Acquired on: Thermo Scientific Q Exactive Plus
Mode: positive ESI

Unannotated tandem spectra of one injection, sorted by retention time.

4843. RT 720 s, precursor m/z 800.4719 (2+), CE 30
MZ:110.0362, RelativeIntensity:79
MZ:117.0909, RelativeIntensity:18
MZ:124.0806, RelativeIntensity:18
MZ:133.0858, RelativeIntensity:100
MZ:146.0938, RelativeIntensity:13
MZ:149.0234, RelativeIntensity:47
MZ:162.0309, RelativeIntensity:16
MZ:177.1120, RelativeIntensity:46
MZ:184.0441, RelativeIntensity:35
MZ:193.0496, RelativeIntensity:62
MZ:206.0575, RelativeIntensity:80
MZ:206.5590, RelativeIntensity:23
MZ:221.1388, RelativeIntensity:19
MZ:237.0758, RelativeIntensity:32
MZ:281.1022, RelativeIntensity:21
MZ:325.1292, RelativeIntensity:13
MZ:385.0912, RelativeIntensity:21
MZ:429.1176, RelativeIntensity:16

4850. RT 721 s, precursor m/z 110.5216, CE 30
MZ:58.9762, RelativeIntensity:75
MZ:64.7541, RelativeIntensity:75
MZ:80.2607, RelativeIntensity:84
MZ:92.3208, RelativeIntensity:88
MZ:108.5190, RelativeIntensity:100

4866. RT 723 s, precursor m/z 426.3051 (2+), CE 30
MZ:101.0597, RelativeIntensity:100
MZ:117.0910, RelativeIntensity:4
MZ:409.2794, RelativeIntensity:14

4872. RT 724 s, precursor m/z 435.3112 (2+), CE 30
MZ:87.0441, RelativeIntensity:14
MZ:89.0597, RelativeIntensity:86
MZ:110.0363, RelativeIntensity:25
MZ:117.0910, RelativeIntensity:100
MZ:118.0862, RelativeIntensity:15
MZ:133.0858, RelativeIntensity:51
MZ:175.1329, RelativeIntensity:21
MZ:177.1120, RelativeIntensity:17
MZ:184.0440, RelativeIntensity:17
MZ:206.0578, RelativeIntensity:21
MZ:363.2691, RelativeIntensity:13
MZ:371.2279, RelativeIntensity:17
MZ:399.2898, RelativeIntensity:15
MZ:417.3010, RelativeIntensity:11
MZ:429.2682, RelativeIntensity:15
MZ:562.3820, RelativeIntensity:14
MZ:620.4147, RelativeIntensity:14
MZ:678.4615, RelativeIntensity:26

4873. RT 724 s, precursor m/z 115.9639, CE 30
MZ:50.6659, RelativeIntensity:23
MZ:51.5617, RelativeIntensity:23
MZ:66.8857, RelativeIntensity:25
MZ:67.4215, RelativeIntensity:28
MZ:68.6335, RelativeIntensity:100
MZ:73.8687, RelativeIntensity:24
MZ:97.4236, RelativeIntensity:66

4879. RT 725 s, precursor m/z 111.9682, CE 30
MZ:60.5516, RelativeIntensity:19
MZ:68.1488, RelativeIntensity:100
MZ:81.4308, RelativeIntensity:19
MZ:97.4231, RelativeIntensity:61

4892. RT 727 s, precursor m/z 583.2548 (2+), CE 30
MZ:89.0598, RelativeIntensity:6
MZ:133.0859, RelativeIntensity:3
MZ:206.0576, RelativeIntensity:4
MZ:269.1283, RelativeIntensity:4
MZ:297.1234, RelativeIntensity:79
MZ:298.1269, RelativeIntensity:7
MZ:299.1392, RelativeIntensity:6
MZ:583.2549, RelativeIntensity:100

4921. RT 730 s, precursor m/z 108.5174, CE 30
MZ:51.5286, RelativeIntensity:24
MZ:66.3745, RelativeIntensity:26
MZ:68.5635, RelativeIntensity:100
MZ:71.6636, RelativeIntensity:27
MZ:82.1155, RelativeIntensity:22
MZ:83.2530, RelativeIntensity:22
MZ:92.8958, RelativeIntensity:23
MZ:97.4228, RelativeIntensity:52

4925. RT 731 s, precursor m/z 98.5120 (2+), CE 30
MZ:55.9350, RelativeIntensity:13
MZ:56.9429, RelativeIntensity:53
MZ:57.9354, RelativeIntensity:79
MZ:71.9298, RelativeIntensity:8
MZ:72.9376, RelativeIntensity:100
MZ:79.0547, RelativeIntensity:13
MZ:81.0703, RelativeIntensity:37
MZ:87.0042, RelativeIntensity:73
MZ:88.0044, RelativeIntensity:18
MZ:90.9477, RelativeIntensity:30
MZ:96.0094, RelativeIntensity:19
MZ:97.0094, RelativeIntensity:17
MZ:98.5123, RelativeIntensity:11
MZ:113.9637, RelativeIntensity:79
MZ:115.9639, RelativeIntensity:12
MZ:116.9719, RelativeIntensity:20
MZ:131.9740, RelativeIntensity:35
MZ:154.9908, RelativeIntensity:11

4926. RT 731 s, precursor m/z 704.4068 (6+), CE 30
MZ:302.0790, RelativeIntensity:100
MZ:302.5805, RelativeIntensity:33
MZ:303.0821, RelativeIntensity:7
MZ:324.0917, RelativeIntensity:8
MZ:325.1286, RelativeIntensity:14
MZ:327.2000, RelativeIntensity:5
MZ:369.1552, RelativeIntensity:8
MZ:385.0923, RelativeIntensity:31
MZ:386.0949, RelativeIntensity:6
MZ:398.1015, RelativeIntensity:6
MZ:398.6008, RelativeIntensity:5
MZ:399.1074, RelativeIntensity:7
MZ:429.1187, RelativeIntensity:21
MZ:473.1457, RelativeIntensity:11
MZ:577.1363, RelativeIntensity:15
MZ:621.1609, RelativeIntensity:8
MZ:665.1868, RelativeIntensity:6
MZ:841.4851, RelativeIntensity:7

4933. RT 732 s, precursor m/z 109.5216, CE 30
MZ:51.9399, RelativeIntensity:52
MZ:59.2278, RelativeIntensity:48
MZ:69.4865, RelativeIntensity:100

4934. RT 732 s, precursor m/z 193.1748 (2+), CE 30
MZ:57.0580, RelativeIntensity:8
MZ:57.0705, RelativeIntensity:39
MZ:67.0548, RelativeIntensity:6
MZ:69.0703, RelativeIntensity:7
MZ:70.0656, RelativeIntensity:16
MZ:71.0860, RelativeIntensity:13
MZ:81.0702, RelativeIntensity:7
MZ:83.0859, RelativeIntensity:6
MZ:84.0810, RelativeIntensity:100
MZ:86.0966, RelativeIntensity:6
MZ:95.0854, RelativeIntensity:9
MZ:149.0235, RelativeIntensity:56
MZ:170.1721, RelativeIntensity:30
MZ:170.6740, RelativeIntensity:7
MZ:182.1900, RelativeIntensity:7
MZ:196.2057, RelativeIntensity:9
MZ:234.2214, RelativeIntensity:7
MZ:248.2371, RelativeIntensity:9

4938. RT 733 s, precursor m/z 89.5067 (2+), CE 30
MZ:55.9350, RelativeIntensity:5
MZ:72.9376, RelativeIntensity:25
MZ:77.9991, RelativeIntensity:6
MZ:87.0041, RelativeIntensity:80
MZ:96.0093, RelativeIntensity:12
MZ:98.5120, RelativeIntensity:22
MZ:108.9583, RelativeIntensity:13
MZ:113.9637, RelativeIntensity:100
MZ:115.9640, RelativeIntensity:5
MZ:131.9742, RelativeIntensity:58
MZ:154.9902, RelativeIntensity:15

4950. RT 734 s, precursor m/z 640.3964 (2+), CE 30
MZ:89.0598, RelativeIntensity:25
MZ:110.0362, RelativeIntensity:10
MZ:133.0858, RelativeIntensity:21
MZ:193.0495, RelativeIntensity:10
MZ:206.0576, RelativeIntensity:14
MZ:302.0787, RelativeIntensity:16
MZ:355.2632, RelativeIntensity:100
MZ:356.2666, RelativeIntensity:18
MZ:373.2738, RelativeIntensity:49
MZ:374.2772, RelativeIntensity:9
MZ:407.1663, RelativeIntensity:11
MZ:409.1824, RelativeIntensity:38
MZ:427.1931, RelativeIntensity:25
MZ:445.2035, RelativeIntensity:13
MZ:835.4808, RelativeIntensity:17
MZ:853.4912, RelativeIntensity:20
MZ:871.5015, RelativeIntensity:34
MZ:872.5059, RelativeIntensity:12

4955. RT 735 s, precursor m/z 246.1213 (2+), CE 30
MZ:68.0583, RelativeIntensity:10
MZ:81.0700, RelativeIntensity:14
MZ:83.0857, RelativeIntensity:15
MZ:91.0541, RelativeIntensity:12
MZ:95.0854, RelativeIntensity:24
MZ:105.0698, RelativeIntensity:14
MZ:107.0853, RelativeIntensity:14
MZ:145.1013, RelativeIntensity:10
MZ:147.1167, RelativeIntensity:12
MZ:179.5582, RelativeIntensity:19
MZ:186.5660, RelativeIntensity:12
MZ:193.5746, RelativeIntensity:19
MZ:206.5821, RelativeIntensity:17
MZ:225.6079, RelativeIntensity:13
MZ:234.6134, RelativeIntensity:100
MZ:235.1148, RelativeIntensity:29
MZ:243.6187, RelativeIntensity:18
MZ:246.1212, RelativeIntensity:49

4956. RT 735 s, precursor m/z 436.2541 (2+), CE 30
MZ:67.9163, RelativeIntensity:8
MZ:97.4243, RelativeIntensity:5
MZ:145.1013, RelativeIntensity:4
MZ:147.1170, RelativeIntensity:6
MZ:213.1638, RelativeIntensity:4
MZ:355.2629, RelativeIntensity:100
MZ:356.2668, RelativeIntensity:24
MZ:391.2265, RelativeIntensity:5
MZ:400.2347, RelativeIntensity:6
MZ:407.1666, RelativeIntensity:9
MZ:409.1821, RelativeIntensity:32
MZ:410.1853, RelativeIntensity:10
MZ:427.1933, RelativeIntensity:22
MZ:428.1948, RelativeIntensity:5
MZ:445.2036, RelativeIntensity:16
MZ:463.2142, RelativeIntensity:18
MZ:464.2169, RelativeIntensity:5
MZ:481.2272, RelativeIntensity:9

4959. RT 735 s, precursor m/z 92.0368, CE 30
MZ:52.0188, RelativeIntensity:32
MZ:59.9308, RelativeIntensity:25
MZ:86.9409, RelativeIntensity:4
MZ:89.0020, RelativeIntensity:100
MZ:90.0007, RelativeIntensity:11

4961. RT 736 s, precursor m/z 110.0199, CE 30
MZ:64.7530, RelativeIntensity:91
MZ:97.4267, RelativeIntensity:100

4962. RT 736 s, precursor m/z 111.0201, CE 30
MZ:61.9296, RelativeIntensity:56
MZ:70.0655, RelativeIntensity:100

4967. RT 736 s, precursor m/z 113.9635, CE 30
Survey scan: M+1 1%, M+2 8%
MZ:68.1161, RelativeIntensity:100
MZ:94.8237, RelativeIntensity:17
MZ:97.4212, RelativeIntensity:28

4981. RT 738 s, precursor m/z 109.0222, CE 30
MZ:52.0265, RelativeIntensity:100
MZ:69.0892, RelativeIntensity:90
MZ:70.9837, RelativeIntensity:91
MZ:87.9419, RelativeIntensity:90

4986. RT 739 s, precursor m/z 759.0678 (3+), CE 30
MZ:177.1122, RelativeIntensity:32
MZ:184.0444, RelativeIntensity:22
MZ:193.0497, RelativeIntensity:89
MZ:194.0531, RelativeIntensity:10
MZ:206.0576, RelativeIntensity:66
MZ:206.5594, RelativeIntensity:13
MZ:221.1386, RelativeIntensity:15
MZ:237.0760, RelativeIntensity:39
MZ:280.0656, RelativeIntensity:11
MZ:281.1021, RelativeIntensity:12
MZ:302.0789, RelativeIntensity:100
MZ:302.5805, RelativeIntensity:35
MZ:325.1288, RelativeIntensity:9
MZ:385.0920, RelativeIntensity:31
MZ:429.1183, RelativeIntensity:16
MZ:577.1346, RelativeIntensity:19
MZ:621.1610, RelativeIntensity:19
MZ:665.1872, RelativeIntensity:9

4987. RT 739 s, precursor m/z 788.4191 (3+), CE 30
MZ:177.1122, RelativeIntensity:38
MZ:184.0444, RelativeIntensity:28
MZ:193.0497, RelativeIntensity:100
MZ:194.0531, RelativeIntensity:12
MZ:206.0576, RelativeIntensity:66
MZ:206.5595, RelativeIntensity:16
MZ:221.1388, RelativeIntensity:17
MZ:237.0760, RelativeIntensity:47
MZ:281.1021, RelativeIntensity:16
MZ:302.0787, RelativeIntensity:92
MZ:302.5804, RelativeIntensity:32
MZ:325.1285, RelativeIntensity:11
MZ:385.0920, RelativeIntensity:33
MZ:398.1005, RelativeIntensity:10
MZ:429.1183, RelativeIntensity:21
MZ:577.1340, RelativeIntensity:19
MZ:621.1616, RelativeIntensity:22
MZ:788.4260, RelativeIntensity:10

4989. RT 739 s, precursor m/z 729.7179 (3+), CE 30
MZ:177.1123, RelativeIntensity:28
MZ:184.0443, RelativeIntensity:22
MZ:193.0496, RelativeIntensity:89
MZ:194.0530, RelativeIntensity:9
MZ:206.0576, RelativeIntensity:60
MZ:206.5592, RelativeIntensity:12
MZ:221.1387, RelativeIntensity:13
MZ:237.0759, RelativeIntensity:36
MZ:280.0656, RelativeIntensity:13
MZ:281.1022, RelativeIntensity:13
MZ:302.0788, RelativeIntensity:100
MZ:302.5805, RelativeIntensity:31
MZ:385.0919, RelativeIntensity:31
MZ:429.1179, RelativeIntensity:15
MZ:577.1343, RelativeIntensity:16
MZ:621.1604, RelativeIntensity:17
MZ:665.1864, RelativeIntensity:8
MZ:718.3748, RelativeIntensity:7

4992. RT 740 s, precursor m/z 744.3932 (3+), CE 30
MZ:177.1121, RelativeIntensity:33
MZ:184.0442, RelativeIntensity:27
MZ:193.0495, RelativeIntensity:98
MZ:194.0530, RelativeIntensity:12
MZ:206.0575, RelativeIntensity:69
MZ:206.5591, RelativeIntensity:16
MZ:221.1385, RelativeIntensity:15
MZ:237.0759, RelativeIntensity:46
MZ:280.0651, RelativeIntensity:15
MZ:281.1017, RelativeIntensity:19
MZ:302.0786, RelativeIntensity:100
MZ:302.5803, RelativeIntensity:33
MZ:385.0920, RelativeIntensity:33
MZ:429.1175, RelativeIntensity:19
MZ:473.1447, RelativeIntensity:11
MZ:577.1342, RelativeIntensity:16
MZ:621.1611, RelativeIntensity:15
MZ:665.1859, RelativeIntensity:11

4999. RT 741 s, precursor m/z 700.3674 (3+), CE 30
MZ:149.0234, RelativeIntensity:54
MZ:177.1121, RelativeIntensity:33
MZ:184.0442, RelativeIntensity:24
MZ:193.0495, RelativeIntensity:92
MZ:206.0575, RelativeIntensity:61
MZ:206.5593, RelativeIntensity:15
MZ:221.1385, RelativeIntensity:13
MZ:237.0759, RelativeIntensity:77
MZ:280.0652, RelativeIntensity:16
MZ:281.1019, RelativeIntensity:13
MZ:302.0786, RelativeIntensity:100
MZ:302.5803, RelativeIntensity:34
MZ:385.0918, RelativeIntensity:28
MZ:429.1183, RelativeIntensity:30
MZ:473.1440, RelativeIntensity:18
MZ:577.1348, RelativeIntensity:16
MZ:621.1607, RelativeIntensity:19
MZ:665.1869, RelativeIntensity:27

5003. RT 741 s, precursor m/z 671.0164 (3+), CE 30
MZ:149.0234, RelativeIntensity:33
MZ:162.0312, RelativeIntensity:8
MZ:177.1122, RelativeIntensity:26
MZ:184.0442, RelativeIntensity:20
MZ:193.0496, RelativeIntensity:57
MZ:206.0575, RelativeIntensity:59
MZ:206.5591, RelativeIntensity:15
MZ:221.1386, RelativeIntensity:12
MZ:237.0759, RelativeIntensity:20
MZ:280.0652, RelativeIntensity:11
MZ:281.1018, RelativeIntensity:10
MZ:302.0787, RelativeIntensity:100
MZ:302.5804, RelativeIntensity:38
MZ:385.0919, RelativeIntensity:19
MZ:398.0999, RelativeIntensity:9
MZ:399.1068, RelativeIntensity:8
MZ:429.1172, RelativeIntensity:10
MZ:577.1332, RelativeIntensity:11

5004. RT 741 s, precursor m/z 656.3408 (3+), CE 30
MZ:149.0234, RelativeIntensity:25
MZ:177.1121, RelativeIntensity:21
MZ:184.0442, RelativeIntensity:17
MZ:193.0496, RelativeIntensity:48
MZ:206.0576, RelativeIntensity:50
MZ:206.5590, RelativeIntensity:12
MZ:221.1387, RelativeIntensity:9
MZ:237.0759, RelativeIntensity:16
MZ:280.0655, RelativeIntensity:11
MZ:281.1020, RelativeIntensity:9
MZ:302.0787, RelativeIntensity:100
MZ:302.5804, RelativeIntensity:32
MZ:303.0814, RelativeIntensity:7
MZ:385.0918, RelativeIntensity:15
MZ:398.0997, RelativeIntensity:5
MZ:429.1177, RelativeIntensity:8
MZ:577.1335, RelativeIntensity:9
MZ:621.1617, RelativeIntensity:7

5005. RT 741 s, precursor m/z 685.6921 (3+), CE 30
MZ:149.0234, RelativeIntensity:37
MZ:162.0311, RelativeIntensity:10
MZ:177.1120, RelativeIntensity:30
MZ:184.0442, RelativeIntensity:25
MZ:193.0495, RelativeIntensity:65
MZ:199.1250, RelativeIntensity:9
MZ:206.0575, RelativeIntensity:64
MZ:206.5592, RelativeIntensity:18
MZ:221.1387, RelativeIntensity:15
MZ:237.0760, RelativeIntensity:25
MZ:280.0650, RelativeIntensity:10
MZ:281.1019, RelativeIntensity:12
MZ:302.0787, RelativeIntensity:100
MZ:302.5804, RelativeIntensity:33
MZ:385.0917, RelativeIntensity:23
MZ:398.0997, RelativeIntensity:10
MZ:429.1177, RelativeIntensity:11
MZ:577.1351, RelativeIntensity:13

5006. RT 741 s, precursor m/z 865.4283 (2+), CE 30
MZ:133.0858, RelativeIntensity:79
MZ:149.0234, RelativeIntensity:84
MZ:177.1121, RelativeIntensity:31
MZ:184.0442, RelativeIntensity:15
MZ:193.0495, RelativeIntensity:100
MZ:206.0574, RelativeIntensity:43
MZ:221.1385, RelativeIntensity:13
MZ:237.0759, RelativeIntensity:40
MZ:302.0786, RelativeIntensity:77
MZ:302.5802, RelativeIntensity:22
MZ:385.0917, RelativeIntensity:33
MZ:429.1180, RelativeIntensity:18
MZ:577.1343, RelativeIntensity:36
MZ:621.1603, RelativeIntensity:52
MZ:622.1633, RelativeIntensity:15
MZ:665.1854, RelativeIntensity:16
MZ:857.4168, RelativeIntensity:14
MZ:865.4330, RelativeIntensity:31
